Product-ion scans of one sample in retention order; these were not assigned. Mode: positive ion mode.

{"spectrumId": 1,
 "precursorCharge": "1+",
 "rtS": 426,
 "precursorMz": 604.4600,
 "moz": [249.1490,250.1525,251.1551,304.2363,319.2252,320.2312,321.2341,333.2426,334.2465,335.2499,348.2261,349.2289,361.2365,362.2413,363.2450,364.2513,378.2729,379.2763,414.3100,415.3149,417.2921,432.3200,433.3236,549.4234,567.4344,568.4394,585.4441,586.4468],
 "rel_int": [7,9,4,3,3,5,3,5,9,7,4,4,5,10,9,3,3,3,5,7,3,3,5,3,13,5,100,35]}

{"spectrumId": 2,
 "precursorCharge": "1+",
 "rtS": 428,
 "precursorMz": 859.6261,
 "moz": [86.0971,192.1360,198.1863,210.1496,226.1807,248.1626,353.2817,375.2632,376.2652,392.2890,446.3371,447.3374,487.3620,492.3422,493.3458,505.3737,506.3768,517.3732,557.4412,558.4438,601.4315,602.4341,619.4419,620.4428,632.4720,714.5167,745.5577,746.5549],
 "rel_int": [9,2,4,5,17,6,6,11,1,5,14,3,3,100,16,69,12,9,15,3,43,9,14,3,3,5,6,1]}

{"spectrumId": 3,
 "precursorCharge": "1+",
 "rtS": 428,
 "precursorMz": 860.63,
 "moz": [86.0971,198.1859,210.1494,226.1808,227.1842,248.1626,353.2809,375.2624,376.2651,392.2892,446.3367,447.3396,492.3421,493.3454,494.3473,505.3738,506.3768,517.3740,518.3761,557.4417,558.4450,601.4315,602.4349,619.4420,620.4456,714.5158,745.5562,746.5616],
 "rel_int": [12,4,6,19,4,8,7,13,5,6,16,7,100,47,5,67,35,8,5,15,9,35,24,10,8,4,4,4]}

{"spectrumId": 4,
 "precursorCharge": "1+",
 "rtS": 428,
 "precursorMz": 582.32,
 "moz": [57.0708,67.0552,86.0972,95.0862,263.1648,309.1125,311.0919,312.0955,325.0714,333.2431,339.0856,409.2010,419.1853,435.1764,437.1969,438.2005,439.2042,449.1981,461.1947,465.1918,466.1947,537.3226,538.3259,545.2917,546.2947,563.3021,564.3054,565.3083],
 "rel_int": [13,4,4,4,11,4,22,7,5,6,5,6,5,6,100,50,5,3,6,14,8,25,18,23,19,49,40,5]}

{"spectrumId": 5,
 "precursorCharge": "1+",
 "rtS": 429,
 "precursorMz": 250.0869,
 "moz": [65.0890,104.0500,105.0341,106.0374,129.0339,147.0444,157.0289,177.0701,179.0856,182.0967,203.0735,203.1805,204.0813,205.0857,206.0969,222.0922,232.0763,233.0797,250.0869],
 "rel_int": [1,2,45,2,1,1,2,3,2,2,3,1,45,4,2,2,100,11,10]}

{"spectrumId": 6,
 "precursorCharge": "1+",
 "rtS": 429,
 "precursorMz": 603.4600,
 "moz": [81.0707,263.1648,264.1682,265.1713,301.2170,302.2202,303.2322,304.2358,315.2322,316.2361,317.2483,318.2528,319.2261,320.2309,333.2434,334.2466,361.2370,362.2419,378.2725,413.3058,414.3098,416.2881,432.3203,566.4307,567.4367,584.4410,585.4441,586.4475],
 "rel_int": [4,33,27,4,4,5,7,7,4,5,4,5,4,5,9,12,3,5,4,4,9,4,4,12,7,100,40,3]}

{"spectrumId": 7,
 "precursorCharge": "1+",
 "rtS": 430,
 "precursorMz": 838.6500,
 "moz": [85.1021,86.0974,87.1007,100.1130,113.0971,198.1865,199.1900,210.1501,226.1815,227.1848,353.2810,354.2851],
 "rel_int": [7,100,5,5,1,19,3,1,55,10,3,1]}

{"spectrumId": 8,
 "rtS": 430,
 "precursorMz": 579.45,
 "moz": [85.1022,86.0974,87.1007,100.1131,128.1078,198.1865,199.1890,210.1504,226.1815,227.1851,353.2819],
 "rel_int": [7,100,3,19,1,21,1,2,42,3,2]}

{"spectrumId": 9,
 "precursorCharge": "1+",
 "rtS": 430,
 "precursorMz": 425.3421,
 "moz": [69.0706,81.0705,83.0863,93.0705,95.0861,107.0861,109.1017,119.0859,121.1015,123.1173,133.1015,135.1172,137.1328,145.1014,147.1170,149.1329,159.1172,161.1328,163.1486,173.1330,175.1485,177.1639,187.1486,189.1643,191.1797,201.1639,203.1798,425.3466],
 "rel_int": [21,39,20,18,100,42,54,25,50,33,34,33,23,17,28,27,17,23,15,15,16,17,20,25,23,18,19,29]}

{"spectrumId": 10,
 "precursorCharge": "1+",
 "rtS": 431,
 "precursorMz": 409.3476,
 "moz": [69.0707,81.0706,83.0864,93.0706,95.0862,105.0705,107.0862,109.1018,119.0861,121.1017,123.1174,133.1017,135.1173,145.1015,147.1173,149.1329,159.1174,161.1329,163.1486,175.1487,177.1643,187.1487,189.1643,191.1799,201.1642,203.1800,204.1835,205.1593],
 "rel_int": [16,31,9,21,75,19,61,41,21,59,16,31,27,15,27,69,10,21,42,49,100,29,31,14,11,99,8,77]}

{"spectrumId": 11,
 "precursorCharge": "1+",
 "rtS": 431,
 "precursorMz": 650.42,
 "moz": [64.0681,95.0863,107.0861,109.1019,117.0341,119.0862,121.1019,133.1020,135.1176,145.0289,146.0321,147.1173,149.1331,153.0552,161.1329,163.1486,175.1487,177.0552,177.1642,178.0586,187.1489,189.1644,195.0658,203.1801,204.1834,205.1594,206.1626,409.3481],
 "rel_int": [3,4,2,2,2,1,2,2,2,22,2,2,2,2,1,1,2,100,5,14,1,3,8,10,2,6,2,1]}

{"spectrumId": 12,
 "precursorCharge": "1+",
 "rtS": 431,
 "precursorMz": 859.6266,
 "moz": [86.0972,100.1129,192.1362,198.1854,210.1491,226.1809,248.1629,353.2823,375.2624,376.2621,392.2897,446.3358,447.3391,474.3300,487.3627,492.3421,493.3459,505.3736,506.3771,517.3742,557.4418,558.4442,601.4314,602.4345,619.4420,620.4436,714.5162,745.5543],
 "rel_int": [8,1,1,4,5,14,5,5,10,1,4,13,3,1,2,100,16,73,13,8,14,4,44,9,14,2,4,4]}

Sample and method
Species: Euphorbiaceae
MS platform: Q-Exactive Plus
Preparation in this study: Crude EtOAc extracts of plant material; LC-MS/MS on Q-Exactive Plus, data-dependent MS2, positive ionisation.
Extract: ethyl acetate
Method: Q-Exactive Plus, ddMS2, positive mode
Setting: New Caledonia
Material: plant crude extract
Study: New Caledonian Euphorbiaceae part2
